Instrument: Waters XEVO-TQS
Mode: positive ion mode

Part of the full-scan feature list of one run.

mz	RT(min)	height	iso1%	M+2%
489.669	2.85	6.9e6	-	-
584.725	2.90	9.0e6	-	-
516.618	2.90	8.7e6	-	-
303.644	2.90	8.5e6	-	-
540.750	2.90	6.8e6	-	-
517.898	2.95	7.7e6	-	-
528.524	2.95	7.4e6	-	-
496.070	2.95	7.4e6	-	-
564.178	2.95	6.3e6	-	-
474.050	3.01	9.1e6	-	-
528.396	3.01	8.9e6	-	-
584.917	3.01	8.1e6	-	-
711.206	3.06	9.4e6	-	-
513.737	3.06	7.2e6	-	-
239.754	3.06	6.8e6	-	-
622.682	3.11	7.1e6	-	-
562.705	3.11	6.6e6	-	-
496.518	3.16	7.6e6	-	-
797.871	3.16	6.2e6	-	-
628.507	3.22	8.5e6	-	-
496.134	3.22	8.4e6	-	-
628.763	3.22	7.9e6	-	-
606.552	3.22	6.8e6	-	-
334.820	3.22	6.7e6	-	-
518.026	3.27	7.8e6	-	-
460.352	3.27	7.2e6	-	-
473.922	3.27	6.4e6	-	-
606.424	3.32	9.0e6	-	-
628.315	3.32	8.4e6	-	-
628.379	3.38	8.5e6	-	-
539.982	3.38	8.0e6	-	-
606.104	3.38	7.3e6	-	-
608.088	3.38	5.7e6	-	-
517.962	3.43	7.0e6	-	-
430.521	3.43	6.3e6	-	-
628.187	3.48	8.6e6	-	-
606.040	3.48	7.4e6	-	-
628.123	3.48	6.9e6	-	-
539.854	3.53	8.4e6	-	-
513.737	3.53	7.5e6	-	-
584.981	3.53	6.4e6	-	-
711.398	3.59	6.4e6	-	-
303.644	3.69	9.9e6	-	-
460.031	3.69	7.7e6	-	-
496.006	3.69	7.4e6	-	-
797.871	3.74	7.1e6	-	-
496.326	3.80	8.6e6	-	-
446.525	3.80	8.4e6	-	-
528.588	3.80	6.1e6	-	-
665.696	3.85	6.7e6	-	-
534.605	3.90	8.5e6	-	-
528.524	3.90	7.1e6	-	-
460.159	3.90	6.3e6	-	-
797.999	3.96	7.2e6	-	-
540.878	3.96	6.9e6	-	-
460.543	3.96	6.8e6	-	-
798.575	3.96	6.7e6	-	-
754.538	4.01	6.6e6	-	-
562.065	4.06	7.4e6	-	-
388.464	4.11	9.3e6	-	-
606.552	4.11	6.1e6	-	-
605.976	4.11	6.0e6	-	-
518.090	4.17	8.1e6	-	-
606.168	4.17	7.2e6	-	-
562.001	4.17	7.0e6	-	-
561.937	4.17	6.1e6	-	-
516.618	4.17	6.0e6	-	-
628.571	4.22	7.5e6	-	-
528.204	4.22	6.3e6	-	-
496.070	4.22	6.2e6	-	-
534.669	4.27	7.4e6	-	-
516.298	4.27	6.9e6	-	-
496.582	4.32	7.5e6	-	-
326.049	4.32	7.0e6	-	-
540.814	4.32	6.3e6	-	-
650.334	4.32	6.2e6	-	-
562.129	4.38	6.7e6	-	-
584.853	4.38	6.0e6	-	-
517.898	4.43	7.5e6	-	-
474.242	4.48	8.5e6	-	-
460.223	4.48	7.6e6	-	-
628.507	4.48	7.0e6	-	-
489.669	4.48	6.7e6	-	-
124.259	4.48	6.6e6	-	-
325.985	4.54	7.1e6	-	-
628.187	4.54	6.8e6	-	-
474.498	4.54	6.5e6	-	-
711.334	4.54	6.0e6	-	-
583.893	4.59	7.5e6	-	-
326.626	4.59	6.4e6	-	-
709.477	4.59	5.9e6	-	-
303.644	4.64	8.0e6	-	-
496.390	4.64	7.6e6	-	-
533.645	4.64	6.5e6	-	-
628.635	4.64	6.0e6	-	-
528.460	4.64	5.8e6	-	-
628.379	4.69	7.6e6	-	-
666.656	4.69	7.4e6	-	-
752.362	4.69	7.1e6	-	-
578.708	4.69	6.8e6	-	-
